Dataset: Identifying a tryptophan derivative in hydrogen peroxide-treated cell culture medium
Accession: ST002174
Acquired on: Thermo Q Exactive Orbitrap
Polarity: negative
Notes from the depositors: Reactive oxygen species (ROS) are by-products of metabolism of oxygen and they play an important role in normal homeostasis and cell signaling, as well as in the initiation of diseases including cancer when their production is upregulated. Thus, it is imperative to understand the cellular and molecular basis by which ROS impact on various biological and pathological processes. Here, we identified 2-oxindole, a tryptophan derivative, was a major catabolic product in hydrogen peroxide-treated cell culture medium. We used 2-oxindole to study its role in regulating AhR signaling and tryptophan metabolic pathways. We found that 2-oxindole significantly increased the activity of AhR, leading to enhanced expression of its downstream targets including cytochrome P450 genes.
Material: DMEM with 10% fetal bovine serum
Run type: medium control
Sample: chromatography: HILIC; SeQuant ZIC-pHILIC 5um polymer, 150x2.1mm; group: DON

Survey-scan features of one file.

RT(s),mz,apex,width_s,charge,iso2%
388,143.035,2.7e4,8,-,-
389,181.050,1.3e5,20,-,-
394,120.044,3.2e4,5,-,-
397,256.919,5.7e4,14,-,-
397,91.039,5.0e4,11,-,-
397,119.035,2.5e4,10,-,-
398,265.044,5.2e4,17,-,-
400,328.021,7.2e4,10,-,-
400,376.102,3.4e4,12,-,-
401,244.059,1.5e5,20,-,-
401,161.046,7.6e4,5,-,-
401,173.046,5.2e4,21,-,-
401,148.062,4.4e4,15,-,-
401,314.122,3.5e4,33,-,-
402,94.963,5.9e4,12,-,-
402,107.016,2.7e4,14,-,-
407,418.169,6.5e4,18,-,-
407,202.108,6.1e4,27,-,-
407,293.137,4.9e4,23,-,-
407,174.056,3.1e4,12,-,-
408,408.142,2.2e5,16,1,-
408,147.067,2.0e5,28,-,-
408,408.105,1.6e5,16,-,-
408,307.055,1.5e5,18,1,-
408,279.039,1.0e5,18,-,-
408,172.097,1.0e5,26,-,-
408,161.046,6.6e4,8,-,-
408,93.018,5.4e4,20,-,-
408,248.150,5.2e4,25,-,-
408,281.036,3.8e4,18,-,-
408,409.102,3.1e4,18,-,-
408,536.212,2.6e4,18,-,-
409,355.136,1.9e5,15,1,-
409,199.037,1.5e5,24,-,-
409,204.064,1.2e5,20,1,-
409,184.062,8.1e4,9,-,-
409,351.133,7.6e4,13,-,-
409,248.054,5.1e4,18,-,-
409,214.091,4.6e4,16,-,-
409,180.066,4.1e4,12,-,-
